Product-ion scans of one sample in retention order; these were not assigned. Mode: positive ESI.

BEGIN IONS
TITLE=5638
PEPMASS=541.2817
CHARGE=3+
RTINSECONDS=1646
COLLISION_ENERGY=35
491.3500 140
497.9050 41
509.6777 98
525.8500 58
736.5823 999
END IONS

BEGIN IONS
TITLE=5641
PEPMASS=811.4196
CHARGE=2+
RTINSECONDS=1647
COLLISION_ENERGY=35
666.2558 133
680.2455 470
680.9628 169
722.7429 92
736.7702 999
737.4993 370
788.3411 136
788.9912 110
793.6848 119
1165.5227 218
END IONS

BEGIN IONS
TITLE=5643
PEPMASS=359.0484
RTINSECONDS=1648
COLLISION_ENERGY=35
266.0941 618
340.8909 999
END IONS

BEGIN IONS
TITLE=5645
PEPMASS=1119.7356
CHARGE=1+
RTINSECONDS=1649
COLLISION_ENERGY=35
342.9899 143
777.3521 461
795.3606 690
819.8496 146
851.0348 155
956.9602 999
970.1890 100
1007.7932 146
1082.6521 80
1101.1873 480
END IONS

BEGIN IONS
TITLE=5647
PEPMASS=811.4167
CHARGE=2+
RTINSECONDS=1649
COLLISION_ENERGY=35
666.3266 174
680.3621 642
722.9543 206
736.7178 999
737.4592 456
788.4426 218
793.9575 88
1066.4255 71
1164.4937 82
1165.4988 223
END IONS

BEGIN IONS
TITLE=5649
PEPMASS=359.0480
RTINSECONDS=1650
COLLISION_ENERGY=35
265.9907 592
340.9332 999
END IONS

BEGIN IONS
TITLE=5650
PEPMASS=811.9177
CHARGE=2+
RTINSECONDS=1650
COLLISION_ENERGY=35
666.9750 99
680.1978 208
680.8384 387
723.3772 80
736.7768 381
737.4764 999
788.8024 202
794.1863 135
1165.5386 121
1166.5603 137
END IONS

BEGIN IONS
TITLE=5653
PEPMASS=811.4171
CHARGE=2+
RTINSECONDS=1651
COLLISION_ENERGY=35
666.6061 147
679.8004 88
680.4655 516
722.9852 144
736.8616 999
737.6171 284
788.5405 254
793.6793 92
1164.5566 92
1165.5162 188
END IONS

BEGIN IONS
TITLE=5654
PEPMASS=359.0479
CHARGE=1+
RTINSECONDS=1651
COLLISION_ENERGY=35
266.0087 600
340.9544 999
END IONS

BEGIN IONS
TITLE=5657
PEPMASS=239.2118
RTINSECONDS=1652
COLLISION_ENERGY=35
86.0333 333
169.1791 298
193.2303 253
195.0698 193
197.1450 182
203.1031 393
221.1003 999
228.8693 257
229.8715 497
231.2159 380
END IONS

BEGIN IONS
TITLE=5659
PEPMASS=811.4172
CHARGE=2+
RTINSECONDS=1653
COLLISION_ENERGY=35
666.2102 121
680.2584 516
680.9849 170
722.7637 156
736.4164 270
737.0599 999
788.3232 178
793.6811 107
1066.4530 85
1165.5247 197
END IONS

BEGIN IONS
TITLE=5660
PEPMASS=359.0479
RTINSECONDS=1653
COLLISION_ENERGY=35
265.9960 587
340.9070 999
END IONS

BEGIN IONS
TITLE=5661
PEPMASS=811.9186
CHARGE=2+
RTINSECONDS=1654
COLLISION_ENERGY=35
666.9188 173
680.5554 827
681.3866 165
723.6868 146
728.6474 123
736.8970 752
737.5882 999
788.8546 273
1165.5945 180
1166.5229 187
END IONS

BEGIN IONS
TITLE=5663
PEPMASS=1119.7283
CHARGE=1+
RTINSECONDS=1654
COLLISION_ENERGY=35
486.3051 341
733.5427 469
777.6111 947
792.5267 244
795.2405 514
921.4242 254
956.3811 556
957.2543 349
1047.4409 445
1101.4554 999
END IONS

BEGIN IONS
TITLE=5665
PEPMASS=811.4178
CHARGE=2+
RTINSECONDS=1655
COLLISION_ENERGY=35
666.3911 169
679.9772 180
680.6028 420
723.2295 127
736.7972 999
737.4626 295
788.5550 224
793.6254 128
1165.5337 179
1222.5249 111
END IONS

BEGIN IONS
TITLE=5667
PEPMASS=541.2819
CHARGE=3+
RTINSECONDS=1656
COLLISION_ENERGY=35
491.3040 126
509.7311 97
736.4944 999
END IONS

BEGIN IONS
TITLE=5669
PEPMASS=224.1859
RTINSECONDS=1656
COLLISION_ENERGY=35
161.1615 59
183.0708 292
191.1601 83
192.1196 452
193.1341 69
197.0941 122
198.9563 79
206.0276 210
207.0855 999
208.1010 596
END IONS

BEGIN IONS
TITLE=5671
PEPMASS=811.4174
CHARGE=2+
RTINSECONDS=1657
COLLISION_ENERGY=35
666.5187 147
680.3767 603
722.9814 147
736.7833 999
737.5071 314
788.5170 187
793.7059 111
1066.4327 77
1164.4841 78
1165.5356 207
END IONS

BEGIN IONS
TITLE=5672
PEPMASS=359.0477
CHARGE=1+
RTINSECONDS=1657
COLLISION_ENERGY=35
266.0397 585
340.9199 999
END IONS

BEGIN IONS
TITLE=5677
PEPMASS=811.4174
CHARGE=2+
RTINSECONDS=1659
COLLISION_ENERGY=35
666.1944 135
680.2476 476
680.9573 128
722.8300 122
736.7818 999
737.4465 332
788.4507 244
793.9743 100
1066.4447 96
1165.4944 163
END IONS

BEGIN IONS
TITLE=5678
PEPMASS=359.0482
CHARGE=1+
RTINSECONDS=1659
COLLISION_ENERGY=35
266.0280 625
340.9943 999
END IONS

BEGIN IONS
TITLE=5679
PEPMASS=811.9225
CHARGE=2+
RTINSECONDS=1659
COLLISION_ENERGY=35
680.1451 312
680.9969 509
723.5906 139
736.5812 371
737.3459 999
738.0462 317
789.0493 281
794.1397 180
1165.7242 144
1166.5560 139
END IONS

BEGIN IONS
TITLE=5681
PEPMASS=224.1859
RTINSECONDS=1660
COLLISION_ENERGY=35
161.0865 86
178.1306 66
183.0037 276
192.1865 325
195.9436 88
196.8913 81
199.1112 57
206.0816 169
207.0508 999
208.0183 496
END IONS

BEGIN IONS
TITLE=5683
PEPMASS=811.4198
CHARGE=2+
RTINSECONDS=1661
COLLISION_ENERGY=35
666.5015 124
680.2424 533
681.0206 151
722.9565 132
736.7689 999
737.4634 325
788.3093 122
793.6245 98
1164.5424 82
1165.5320 168
END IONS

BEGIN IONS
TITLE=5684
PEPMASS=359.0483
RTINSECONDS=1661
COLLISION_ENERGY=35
265.9993 586
340.8954 999
END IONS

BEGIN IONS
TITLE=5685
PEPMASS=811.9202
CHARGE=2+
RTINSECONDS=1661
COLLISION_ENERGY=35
666.6000 176
680.2645 278
680.9844 520
723.5275 173
736.8906 675
737.5466 999
788.7753 222
794.0617 135
1165.5510 138
1166.5769 179
END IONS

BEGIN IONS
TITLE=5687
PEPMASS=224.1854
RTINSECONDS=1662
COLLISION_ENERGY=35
182.9763 396
191.1019 121
192.1521 362
196.7949 249
198.9021 43
207.0435 999
208.0230 824
END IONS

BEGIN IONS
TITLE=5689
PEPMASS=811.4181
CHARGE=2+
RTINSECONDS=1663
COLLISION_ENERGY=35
666.2585 128
680.2362 391
680.9586 89
722.9797 110
736.9261 999
737.9260 66
788.3256 136
788.9405 64
793.7053 69
1165.5681 162
END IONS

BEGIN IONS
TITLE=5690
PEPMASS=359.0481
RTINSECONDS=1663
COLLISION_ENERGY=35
266.0350 599
340.9602 999
END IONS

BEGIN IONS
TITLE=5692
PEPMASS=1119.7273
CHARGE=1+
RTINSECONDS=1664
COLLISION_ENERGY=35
706.2495 54
777.2620 78
795.2007 689
819.4718 42
861.3848 42
885.3812 45
921.3141 76
939.3820 43
957.2104 999
1083.2725 58
END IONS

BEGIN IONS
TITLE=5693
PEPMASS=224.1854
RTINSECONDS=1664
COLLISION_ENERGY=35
160.0923 76
160.9948 61
177.9831 176
182.9720 108
192.1375 329
196.1030 69
197.0129 65
205.8715 69
207.0931 999
208.1357 975
END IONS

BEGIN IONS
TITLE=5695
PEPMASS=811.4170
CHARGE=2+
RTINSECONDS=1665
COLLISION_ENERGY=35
666.2148 97
679.8376 80
680.4568 407
722.7982 89
736.9484 999
788.3102 130
788.9690 67
793.5699 93
1164.5068 66
1165.5386 129
END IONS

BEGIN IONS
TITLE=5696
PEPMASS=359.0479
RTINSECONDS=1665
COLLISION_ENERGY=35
266.0834 590
340.9489 999
END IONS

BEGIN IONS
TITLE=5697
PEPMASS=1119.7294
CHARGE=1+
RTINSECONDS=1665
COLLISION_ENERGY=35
777.3926 50
795.2744 692
819.2883 46
903.3954 75
921.3347 96
957.2577 999
1083.3220 43
END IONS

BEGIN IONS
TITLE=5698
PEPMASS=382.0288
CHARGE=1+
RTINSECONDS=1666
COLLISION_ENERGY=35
313.3159 83
313.9616 999
END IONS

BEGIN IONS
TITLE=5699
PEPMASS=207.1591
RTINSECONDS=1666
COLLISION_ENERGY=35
89.0682 253
133.0796 542
145.1179 336
151.0983 999
189.1965 66
END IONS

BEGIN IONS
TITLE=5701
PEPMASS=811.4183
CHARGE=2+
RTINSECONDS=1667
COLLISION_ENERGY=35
666.2993 76
679.9908 154
680.6465 322
722.9431 141
736.9158 999
788.5205 175
1066.3844 62
1164.5303 69
1165.5612 150
1222.5636 68
END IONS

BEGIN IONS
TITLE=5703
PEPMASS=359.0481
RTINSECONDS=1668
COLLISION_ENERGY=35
266.0112 584
340.9521 999
END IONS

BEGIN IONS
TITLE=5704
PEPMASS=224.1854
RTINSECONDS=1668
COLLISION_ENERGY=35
178.1846 57
183.0455 230
191.1851 67
192.0938 211
193.1873 77
197.0772 176
199.1554 51
206.2031 93
207.1404 626
208.1688 999
END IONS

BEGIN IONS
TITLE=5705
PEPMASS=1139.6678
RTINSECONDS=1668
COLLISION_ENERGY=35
1010.4625 42
1081.4756 999
1082.6240 44
1121.5654 367
END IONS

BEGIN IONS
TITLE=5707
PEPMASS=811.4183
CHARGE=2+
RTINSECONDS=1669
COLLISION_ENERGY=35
666.4187 190
680.2587 561
680.9913 146
722.8185 117
736.7476 999
737.5076 322
788.5162 264
794.0159 121
1066.3895 92
1165.5200 226
END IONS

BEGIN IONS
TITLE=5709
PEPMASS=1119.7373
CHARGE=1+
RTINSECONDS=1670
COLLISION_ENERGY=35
706.4727 79
777.2452 109
795.3026 824
819.2405 48
903.4484 67
921.4432 67
939.2666 50
957.2441 999
1083.4183 53
END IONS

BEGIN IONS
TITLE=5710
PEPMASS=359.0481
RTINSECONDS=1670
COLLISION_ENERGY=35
266.0276 553
340.9630 999
END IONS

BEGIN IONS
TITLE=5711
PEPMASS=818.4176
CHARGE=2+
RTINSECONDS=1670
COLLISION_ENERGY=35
680.0337 539
736.4853 939
777.8160 381
778.4850 198
786.6002 999
801.1520 230
1065.4639 161
1164.5345 427
1165.6067 201
1221.5177 149
END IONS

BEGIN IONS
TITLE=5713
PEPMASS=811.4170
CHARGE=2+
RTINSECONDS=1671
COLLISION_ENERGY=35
666.4887 116
680.2195 552
680.9237 148
722.9250 168
736.7712 999
737.4630 392
788.5389 260
1066.5186 92
1164.6311 87
1165.4951 204
END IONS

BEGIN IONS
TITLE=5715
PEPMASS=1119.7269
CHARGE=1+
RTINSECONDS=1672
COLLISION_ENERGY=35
656.2572 103
777.2716 150
795.2195 977
819.4940 180
939.0459 98
957.2170 999
999.3782 56
1013.0651 80
1078.8613 92
1101.4028 56
END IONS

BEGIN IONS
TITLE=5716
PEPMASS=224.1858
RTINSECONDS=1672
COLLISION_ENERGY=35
94.9564 64
159.9042 66
160.9253 86
178.1904 92
189.0536 84
192.0999 304
197.0662 176
206.2345 144
207.0785 999
208.0683 393
END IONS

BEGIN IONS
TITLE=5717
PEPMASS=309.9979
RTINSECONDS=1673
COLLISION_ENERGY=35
176.9226 46
202.0151 89
204.0245 142
209.0865 60
244.0818 253
245.2146 54
246.0741 536
247.0899 83
267.8988 413
282.0256 999
END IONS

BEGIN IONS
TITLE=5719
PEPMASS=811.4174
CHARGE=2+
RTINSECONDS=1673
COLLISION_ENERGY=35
666.3029 118
679.8962 100
680.5426 417
722.9328 148
736.9134 999
788.3862 156
793.7222 101
1066.4924 71
1165.4471 173
1222.5864 76
END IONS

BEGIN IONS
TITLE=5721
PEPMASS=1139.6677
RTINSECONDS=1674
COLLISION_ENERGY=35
1081.4943 999
1082.6383 41
1111.5615 41
1121.6049 444
END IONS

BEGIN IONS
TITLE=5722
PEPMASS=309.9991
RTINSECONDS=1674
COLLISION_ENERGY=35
177.0454 50
201.9456 85
203.9221 198
208.0756 59
209.0546 75
244.0427 303
246.0370 574
247.1540 88
267.9047 396
282.0663 999
END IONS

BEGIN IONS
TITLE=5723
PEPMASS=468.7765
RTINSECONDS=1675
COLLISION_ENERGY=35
178.1599 378
293.1545 302
369.2085 337
370.4026 498
407.4475 458
423.3357 660
429.2046 552
450.5378 832
451.3574 999
459.8339 789
END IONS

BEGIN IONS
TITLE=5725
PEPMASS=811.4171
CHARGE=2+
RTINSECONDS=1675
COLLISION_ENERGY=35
666.2361 137
680.3596 623
722.8853 152
736.7835 999
737.4730 312
788.5317 233
1066.4861 74
1164.4705 98
1165.5264 211
1222.5646 82
END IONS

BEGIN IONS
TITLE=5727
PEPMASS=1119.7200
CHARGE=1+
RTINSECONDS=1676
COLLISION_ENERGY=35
673.8380 153
688.6913 271
795.2518 999
811.7096 261
876.0118 131
921.2261 180
956.9080 157
957.5863 296
1039.1274 219
1083.2620 151
END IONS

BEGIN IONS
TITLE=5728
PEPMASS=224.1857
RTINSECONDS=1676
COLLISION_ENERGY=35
125.9978 66
154.1225 71
183.1475 140
188.1090 66
189.0434 98
192.1286 334
197.1135 172
205.9822 163
207.1050 999
208.0772 825
END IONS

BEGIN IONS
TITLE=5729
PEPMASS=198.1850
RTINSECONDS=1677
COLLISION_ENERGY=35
83.0761 999
93.0777 522
95.1219 540
97.1151 864
107.1327 602
109.0397 227
111.0511 490
114.0951 383
125.1666 309
163.1903 157
END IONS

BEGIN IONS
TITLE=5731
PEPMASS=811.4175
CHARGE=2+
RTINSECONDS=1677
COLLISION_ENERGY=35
666.2700 113
680.2531 529
680.9688 214
722.8531 104
736.7702 999
737.5060 347
788.6003 240
793.5853 110
1066.5129 98
1165.5570 191
END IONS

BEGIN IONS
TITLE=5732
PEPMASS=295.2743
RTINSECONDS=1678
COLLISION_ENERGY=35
278.2419 999
END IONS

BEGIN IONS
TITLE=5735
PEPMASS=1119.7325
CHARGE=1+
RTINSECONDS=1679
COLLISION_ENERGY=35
624.5948 390
652.6431 152
665.2468 289
777.4658 220
795.3873 412
808.9874 105
841.5515 158
957.3309 999
962.3423 199
1101.3076 222
END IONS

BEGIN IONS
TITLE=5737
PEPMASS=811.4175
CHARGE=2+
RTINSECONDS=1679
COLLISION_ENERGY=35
666.3532 144
680.3766 484
723.0014 141
736.9474 999
788.5192 192
793.7065 82
1066.5709 53
1164.5814 51
1165.5085 128
1222.6486 50
END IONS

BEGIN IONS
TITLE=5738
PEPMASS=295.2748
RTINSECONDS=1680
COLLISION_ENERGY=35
278.2724 999
END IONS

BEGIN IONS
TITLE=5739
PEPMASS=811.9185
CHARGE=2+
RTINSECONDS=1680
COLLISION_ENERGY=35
666.7326 117
680.2327 313
681.0080 483
723.4706 107
736.7595 531
737.5053 999
788.8016 200
794.2096 154
1165.5800 120
1166.5905 190
END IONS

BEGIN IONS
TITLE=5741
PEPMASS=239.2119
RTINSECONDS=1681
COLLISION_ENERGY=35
130.9818 999
167.0777 415
174.9475 358
179.2070 399
183.0536 485
197.1510 317
203.2042 990
211.2688 291
220.9831 749
229.7740 531
END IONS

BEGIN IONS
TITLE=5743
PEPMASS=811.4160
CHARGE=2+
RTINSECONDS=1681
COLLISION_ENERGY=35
666.2352 144
680.2141 462
680.9985 133
722.9890 155
736.7552 999
737.4617 307
788.5569 198
793.7214 102
1164.6107 106
1165.5536 179
END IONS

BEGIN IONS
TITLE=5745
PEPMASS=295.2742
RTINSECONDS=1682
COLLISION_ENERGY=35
278.2304 999
END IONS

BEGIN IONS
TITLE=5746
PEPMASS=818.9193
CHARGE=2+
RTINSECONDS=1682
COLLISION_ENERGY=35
666.0142 260
680.0175 803
736.5151 999
777.9883 828
786.3922 931
787.0254 937
1065.3767 277
1164.5286 630
1165.4675 380
1221.4618 219
END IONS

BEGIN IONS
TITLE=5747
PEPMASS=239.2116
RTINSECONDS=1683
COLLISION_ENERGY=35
104.9975 164
133.1193 239
161.0388 106
195.0744 264
198.0691 222
203.8889 207
205.1942 111
211.0004 520
221.2073 999
222.1924 101
END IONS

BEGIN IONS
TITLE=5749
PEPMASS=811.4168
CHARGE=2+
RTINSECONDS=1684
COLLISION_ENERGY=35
666.2048 149
680.2304 504
680.9954 207
722.8470 123
736.7822 999
737.4744 343
788.3066 170
788.9796 83
793.6353 112
1165.5176 211
END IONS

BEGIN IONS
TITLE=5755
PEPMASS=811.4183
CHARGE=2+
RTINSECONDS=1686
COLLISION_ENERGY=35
666.1542 113
680.1788 457
680.9377 194
722.9473 178
736.4433 225
737.0751 999
788.3032 155
793.7831 95
1165.4288 182
1222.5303 85
END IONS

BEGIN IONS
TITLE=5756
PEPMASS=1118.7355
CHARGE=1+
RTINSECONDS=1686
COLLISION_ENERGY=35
629.1606 96
776.5601 587
794.4041 298
872.3451 321
912.5839 129
956.4541 346
973.0056 294
1054.1729 999
END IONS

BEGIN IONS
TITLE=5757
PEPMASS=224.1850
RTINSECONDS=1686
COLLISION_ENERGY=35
161.1496 145
168.1840 118
183.0411 194
191.1285 428
192.1607 626
196.9201 226
198.9999 108
206.2328 178
207.1405 999
208.0972 697
END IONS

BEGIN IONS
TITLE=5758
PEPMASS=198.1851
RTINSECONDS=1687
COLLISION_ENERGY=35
69.0548 625
83.0429 999
93.0385 511
107.0470 619
108.9990 133
111.1159 366
121.1444 492
128.1690 222
135.1088 96
180.1369 185
END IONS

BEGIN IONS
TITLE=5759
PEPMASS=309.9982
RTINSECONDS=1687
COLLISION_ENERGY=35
176.9730 59
202.0440 101
204.0616 197
208.0627 44
209.0945 55
244.0068 302
246.0665 533
247.0849 84
268.0297 427
281.9891 999
END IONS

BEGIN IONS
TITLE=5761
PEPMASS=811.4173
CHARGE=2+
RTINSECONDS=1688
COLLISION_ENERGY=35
666.2380 75
680.2185 378
680.9141 175
722.7220 105
736.9142 999
788.5165 170
794.0379 57
1164.5690 68
1165.4926 138
1222.4878 62
END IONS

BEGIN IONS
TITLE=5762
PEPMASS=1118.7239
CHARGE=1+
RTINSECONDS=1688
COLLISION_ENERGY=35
505.0239 368
573.4380 340
776.3091 382
777.3154 348
794.6288 377
846.9954 321
956.2737 486
1023.3918 340
1090.4646 999
1100.2795 421
END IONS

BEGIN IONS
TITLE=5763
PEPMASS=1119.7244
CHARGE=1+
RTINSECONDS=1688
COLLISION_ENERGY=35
606.5998 92
630.1490 48
751.2785 97
786.5558 104
794.9025 369
795.6168 371
885.4709 47
913.2091 165
957.3733 999
1101.2402 61
END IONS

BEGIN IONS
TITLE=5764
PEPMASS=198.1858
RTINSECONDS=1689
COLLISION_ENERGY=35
67.0954 188
79.1053 197
83.0366 999
97.0526 809
107.1408 653
111.0802 365
121.1045 482
125.1545 257
128.1528 204
180.1859 240
END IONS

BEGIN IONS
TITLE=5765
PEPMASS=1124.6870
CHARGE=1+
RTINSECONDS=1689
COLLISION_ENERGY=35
995.6479 86
1038.6292 41
1065.7496 156
1066.6182 999
1067.6469 47
1106.6246 293
END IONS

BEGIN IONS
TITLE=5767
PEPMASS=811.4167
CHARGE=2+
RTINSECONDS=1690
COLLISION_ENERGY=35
666.1941 106
680.2097 409
680.9493 142
722.8340 119
736.9201 999
788.3565 142
793.6602 88
1066.5424 68
1164.5018 81
1165.5104 123
END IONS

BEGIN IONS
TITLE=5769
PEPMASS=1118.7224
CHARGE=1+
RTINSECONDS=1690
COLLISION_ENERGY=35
676.4512 224
811.0964 196
834.4481 403
891.4513 668
937.9326 298
955.1156 187
956.2983 999
989.6128 218
1100.1443 222
1101.1062 261
END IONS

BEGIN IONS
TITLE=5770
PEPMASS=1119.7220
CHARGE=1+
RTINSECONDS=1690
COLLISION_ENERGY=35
503.1146 45
592.4524 49
706.2069 47
795.2986 962
819.4290 47
885.3661 44
921.4321 56
939.3376 74
957.2444 999
1083.3590 53
END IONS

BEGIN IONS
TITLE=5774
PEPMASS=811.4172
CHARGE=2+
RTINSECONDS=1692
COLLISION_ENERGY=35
666.1787 92
680.4102 517
722.8447 103
736.9227 999
788.7441 189
793.6990 79
1066.5161 59
1164.4644 62
1165.5134 135
1222.5742 58
END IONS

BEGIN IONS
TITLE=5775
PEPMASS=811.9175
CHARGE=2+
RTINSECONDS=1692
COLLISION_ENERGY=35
666.8051 158
679.8903 161
680.6740 626
723.5444 183
736.8943 719
737.5538 999
788.8084 228
794.2067 156
1165.5621 135
1166.4845 197
END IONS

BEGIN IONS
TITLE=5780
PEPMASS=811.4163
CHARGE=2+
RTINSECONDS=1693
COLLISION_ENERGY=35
666.2747 137
680.2194 458
680.9594 174
722.8044 124
736.8129 999
737.6216 262
788.5383 239
794.0805 78
1164.5596 86
1165.5033 155
END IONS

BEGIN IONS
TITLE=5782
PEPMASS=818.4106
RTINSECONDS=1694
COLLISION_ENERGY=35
665.8250 262
679.9864 999
736.2509 864
736.8896 455
744.6242 264
777.7509 584
778.4747 200
786.3506 883
786.9954 610
800.7227 214
END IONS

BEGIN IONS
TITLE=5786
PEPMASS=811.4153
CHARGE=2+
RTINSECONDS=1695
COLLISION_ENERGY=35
666.2402 145
680.2462 532
681.0478 178
722.8184 104
736.7670 999
737.4715 297
788.5165 281
793.7124 128
1066.5411 85
1165.5073 190
END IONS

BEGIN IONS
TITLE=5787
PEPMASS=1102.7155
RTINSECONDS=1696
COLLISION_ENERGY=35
485.2863 170
486.3785 232
608.4357 107
647.3173 174
648.2805 316
665.1876 828
666.2113 999
892.3604 101
1044.5110 284
1084.5670 590
END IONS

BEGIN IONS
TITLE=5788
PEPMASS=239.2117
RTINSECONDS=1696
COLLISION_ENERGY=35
133.0925 485
137.9679 221
153.8099 287
163.0345 379
201.8170 217
203.1602 369
210.2429 398
211.0938 310
221.1096 999
229.9581 245
END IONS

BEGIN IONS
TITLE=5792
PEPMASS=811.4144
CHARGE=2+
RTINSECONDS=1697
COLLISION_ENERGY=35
666.4946 201
679.9514 149
680.5763 536
722.9882 150
736.7595 999
737.4521 385
788.5212 270
1164.6123 116
1165.5737 174
1222.4531 109
END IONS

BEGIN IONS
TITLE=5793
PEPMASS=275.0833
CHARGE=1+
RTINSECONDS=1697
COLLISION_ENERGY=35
147.0503 677
148.0804 596
149.1100 670
153.0499 617
154.0884 649
155.0486 999
181.0322 55
191.0358 68
233.1009 75
257.1776 49
END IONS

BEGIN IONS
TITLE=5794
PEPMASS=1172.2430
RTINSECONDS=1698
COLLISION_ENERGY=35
436.9374 330
499.3678 424
811.5941 370
925.5602 496
973.7533 480
991.5243 915
1007.9750 999
1009.1248 919
1042.4009 527
1154.3315 560
END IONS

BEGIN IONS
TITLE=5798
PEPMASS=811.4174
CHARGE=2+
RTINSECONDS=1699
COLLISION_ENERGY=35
666.1193 72
680.2264 452
680.9930 115
722.7853 116
736.9266 999
788.4770 196
793.6577 108
1164.6166 80
1165.5394 158
1222.5536 66
END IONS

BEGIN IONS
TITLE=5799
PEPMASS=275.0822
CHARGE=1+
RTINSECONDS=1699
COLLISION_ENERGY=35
147.0578 659
148.0849 530
149.1080 691
152.9988 553
154.0112 718
155.0234 999
181.1218 76
191.1389 63
233.1682 73
END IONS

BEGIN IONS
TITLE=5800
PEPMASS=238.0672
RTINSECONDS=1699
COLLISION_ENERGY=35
87.0712 379
153.0766 83
166.0228 904
167.0664 83
168.1629 101
174.0397 376
197.0489 196
202.1183 999
203.1727 52
210.1385 98
END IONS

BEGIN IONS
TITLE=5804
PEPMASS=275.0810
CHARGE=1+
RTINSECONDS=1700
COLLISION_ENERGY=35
147.0721 592
148.0689 513
149.0975 633
153.0298 494
154.0253 575
155.0388 999
181.0299 46
191.0638 41
233.0819 80
END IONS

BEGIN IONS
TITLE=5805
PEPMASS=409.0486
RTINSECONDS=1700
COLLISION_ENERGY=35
208.0522 99
309.3740 103
311.0162 149
318.9293 72
325.1089 200
346.3814 90
368.1935 80
372.4037 122
390.4193 999
391.2269 754
END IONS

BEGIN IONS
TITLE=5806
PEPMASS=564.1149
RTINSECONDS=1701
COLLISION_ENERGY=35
462.2344 153
472.0723 247
476.1302 225
504.9341 139
518.3834 125
532.3398 249
534.4754 999
535.3610 158
542.9627 159
547.3045 140
END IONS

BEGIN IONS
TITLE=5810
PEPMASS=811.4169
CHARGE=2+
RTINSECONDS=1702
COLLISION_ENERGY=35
666.1417 97
680.2426 397
680.9751 126
722.7482 70
736.9072 999
788.5165 183
793.7587 87
1164.5909 77
1165.5042 155
1222.5767 71
END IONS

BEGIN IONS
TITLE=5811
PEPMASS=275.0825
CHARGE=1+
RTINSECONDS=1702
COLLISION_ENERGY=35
147.0271 664
148.0680 543
149.0725 700
153.0313 565
154.0809 673
155.0820 999
181.1560 64
191.1033 65
233.1676 72
257.2039 42
END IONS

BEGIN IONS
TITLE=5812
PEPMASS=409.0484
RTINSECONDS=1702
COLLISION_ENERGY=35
161.1724 133
184.0550 105
223.2613 70
297.2360 145
301.2212 82
305.1011 110
350.3386 89
368.2486 133
369.1180 175
390.7050 999
END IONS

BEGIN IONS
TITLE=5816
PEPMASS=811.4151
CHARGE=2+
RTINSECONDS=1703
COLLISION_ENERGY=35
666.1966 129
680.2476 366
680.9548 111
722.9631 125
736.9499 999
788.4273 180
793.6014 85
1066.3917 67
1164.3911 83
1165.4624 175
END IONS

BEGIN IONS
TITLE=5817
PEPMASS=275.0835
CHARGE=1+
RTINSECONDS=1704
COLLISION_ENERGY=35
147.0502 627
148.0594 501
149.1138 617
152.9745 520
154.0228 655
154.9963 999
181.1346 66
191.0953 49
233.1481 76
END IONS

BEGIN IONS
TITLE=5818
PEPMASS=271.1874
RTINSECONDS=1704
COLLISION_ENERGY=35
94.9350 317
133.1649 999
169.1133 755
187.0489 358
204.9078 392
225.2341 990
239.1986 439
242.9860 750
252.7372 525
261.7791 736
END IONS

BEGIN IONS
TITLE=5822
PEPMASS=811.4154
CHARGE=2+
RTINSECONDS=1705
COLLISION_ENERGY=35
666.1716 110
680.2199 420
680.9831 137
722.7754 129
736.8988 999
788.3287 144
789.0110 101
793.6622 58
1165.4907 156
1222.5343 67
END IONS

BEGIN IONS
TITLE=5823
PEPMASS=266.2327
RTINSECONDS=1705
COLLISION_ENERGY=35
149.0879 318
164.0782 64
166.0891 127
167.1265 63
173.9174 49
202.0543 684
237.9691 999
END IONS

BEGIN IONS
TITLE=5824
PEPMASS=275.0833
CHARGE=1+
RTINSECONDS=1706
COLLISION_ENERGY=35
107.1438 117
147.0846 657
148.0826 562
149.0316 678
152.9779 542
154.0526 689
155.0808 999
169.1391 50
181.1678 70
233.2862 53
END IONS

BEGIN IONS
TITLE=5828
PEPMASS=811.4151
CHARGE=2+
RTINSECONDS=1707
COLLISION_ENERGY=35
666.3654 150
680.3774 653
722.9085 150
736.8294 999
737.5478 282
788.4996 213
794.0126 70
1164.4553 84
1165.5059 188
1222.5347 81
END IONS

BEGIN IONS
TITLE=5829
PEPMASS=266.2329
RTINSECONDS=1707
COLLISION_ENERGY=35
138.1563 48
149.0600 423
164.1000 58
166.0720 106
167.0085 57
174.0746 79
202.0520 504
222.9458 43
233.9870 46
237.9642 999
END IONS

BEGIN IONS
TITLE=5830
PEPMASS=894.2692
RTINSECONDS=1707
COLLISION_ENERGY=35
566.4388 149
567.9575 123
732.3852 371
773.6779 251
805.9079 204
814.7684 214
857.4700 390
858.4058 464
876.0778 999
876.7941 601
END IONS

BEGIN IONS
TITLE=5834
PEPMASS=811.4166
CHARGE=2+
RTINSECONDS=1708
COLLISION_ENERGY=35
666.1841 108
680.2972 441
681.0856 111
723.0101 147
736.7944 999
737.4780 380
788.4681 189
794.0366 102
1164.5371 80
1165.5109 195
END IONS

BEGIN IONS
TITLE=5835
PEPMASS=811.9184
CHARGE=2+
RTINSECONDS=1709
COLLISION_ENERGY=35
667.0336 133
680.2955 270
681.0477 327
723.3851 205
736.6667 262
737.4424 999
788.9540 308
1066.5181 64
1165.5150 146
1166.5039 147
END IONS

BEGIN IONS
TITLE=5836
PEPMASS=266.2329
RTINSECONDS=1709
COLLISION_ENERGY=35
149.0183 795
164.1395 83
166.1738 148
167.0025 75
174.0120 56
201.9789 566
203.0577 54
234.0753 70
237.9553 999
249.2215 58
END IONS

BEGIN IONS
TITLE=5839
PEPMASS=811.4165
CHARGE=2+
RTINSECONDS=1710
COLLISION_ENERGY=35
666.2087 105
680.2565 467
681.0101 134
722.9588 175
736.3948 148
737.0610 999
788.5333 218
793.9933 82
1165.5125 175
1222.5256 95
END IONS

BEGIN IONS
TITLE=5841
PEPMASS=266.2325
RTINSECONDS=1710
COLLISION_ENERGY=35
149.1039 722
164.1088 100
166.0958 106
173.8536 84
202.0935 472
222.9560 48
233.9384 93
238.0162 999
249.1436 44
END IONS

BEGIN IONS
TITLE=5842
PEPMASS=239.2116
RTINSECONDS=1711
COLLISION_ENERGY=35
133.1555 999
183.1884 310
193.0976 366
194.0750 269
194.8822 188
202.8311 792
209.0106 232
211.0716 435
214.7959 194
221.2288 717
END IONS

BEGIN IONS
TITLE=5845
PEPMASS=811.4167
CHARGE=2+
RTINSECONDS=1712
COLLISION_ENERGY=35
666.2670 173
680.3678 596
722.9667 173
736.8093 999
737.6168 230
788.5023 236
793.4343 100
1066.5138 81
1165.4851 170
1222.4812 85
END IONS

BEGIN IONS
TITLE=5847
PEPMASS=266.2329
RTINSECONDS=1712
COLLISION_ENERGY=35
149.0064 658
164.1371 91
166.1376 96
174.0831 110
194.9725 55
201.9704 560
207.1652 54
223.0423 66
238.0650 999
249.1356 87
END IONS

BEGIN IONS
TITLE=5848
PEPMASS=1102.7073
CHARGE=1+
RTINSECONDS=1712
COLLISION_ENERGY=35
485.2397 142
486.3667 122
647.3785 256
648.3732 161
665.2412 640
666.2574 999
892.2489 166
893.3304 99
1044.2637 316
1084.4861 419
END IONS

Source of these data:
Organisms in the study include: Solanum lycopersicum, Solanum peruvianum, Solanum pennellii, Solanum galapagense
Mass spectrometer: LTQ-FT (Thermo Fisher Scientific)
Run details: tissue: fruit; organism: Solanum lycopersicum; cultivar: Micro-Tom
Study: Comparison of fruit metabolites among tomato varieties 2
